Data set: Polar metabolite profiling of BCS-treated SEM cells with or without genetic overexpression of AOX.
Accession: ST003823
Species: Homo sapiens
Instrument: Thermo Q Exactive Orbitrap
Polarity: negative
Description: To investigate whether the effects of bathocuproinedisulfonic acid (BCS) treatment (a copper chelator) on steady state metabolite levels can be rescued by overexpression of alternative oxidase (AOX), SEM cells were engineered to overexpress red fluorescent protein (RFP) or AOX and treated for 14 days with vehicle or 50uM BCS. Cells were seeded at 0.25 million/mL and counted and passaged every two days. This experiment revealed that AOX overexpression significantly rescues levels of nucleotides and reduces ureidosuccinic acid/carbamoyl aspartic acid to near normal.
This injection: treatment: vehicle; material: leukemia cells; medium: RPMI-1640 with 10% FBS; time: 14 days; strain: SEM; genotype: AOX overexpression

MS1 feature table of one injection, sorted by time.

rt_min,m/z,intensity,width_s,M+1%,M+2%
7.75,100.986,5.8e4,36,-,-
7.75,213.077,5.2e4,6,-,-
7.77,364.052,2.2e5,26,-,-
7.77,279.233,1.1e5,4,-,-
7.78,112.988,4.8e5,5,-,-
7.78,390.049,2.5e5,32,-,-
7.78,151.040,2.2e5,69,-,-
7.78,259.046,1.6e5,27,-,-
7.78,201.040,1.4e5,27,-,-
7.78,321.046,1.3e5,34,-,-
7.78,157.051,1.1e5,29,-,-
7.78,149.009,9.6e4,42,-,-
7.78,423.069,5.7e4,23,-,-
7.80,249.149,1.4e5,51,-,-
7.80,408.059,3.3e5,32,-,-
7.80,419.988,9.6e4,29,12,-
7.80,197.979,8.3e4,12,-,-
7.80,189.052,6.7e4,23,-,-
7.80,313.004,6.2e4,38,-,-
7.80,382.035,5.4e4,25,-,-
7.83,143.108,9.1e5,11,-,-
7.83,261.149,1.4e5,49,-,-
7.83,404.044,1.2e5,23,-,-
7.83,197.996,1.1e5,15,-,-
7.83,133.087,6.9e4,32,-,-
7.83,84.009,5.4e4,24,-,-
7.85,399.041,7.4e4,20,-,-
7.86,87.009,9.9e5,41,-,-
7.86,145.014,6.9e5,8,-,-
7.86,185.082,1.5e5,121,-,-
7.86,197.977,1.2e5,30,-,-
7.86,325.998,1.1e5,14,-,-
7.86,210.034,1.1e5,42,-,-
7.86,199.098,9.7e4,42,-,-
7.86,151.996,9.2e4,11,-,-
7.86,135.971,9.1e4,36,-,-
7.86,342.045,8.0e4,20,-,-
7.86,183.012,7.5e4,36,-,-
7.86,409.026,7.4e4,14,-,-
7.86,379.015,7.2e4,26,-,-
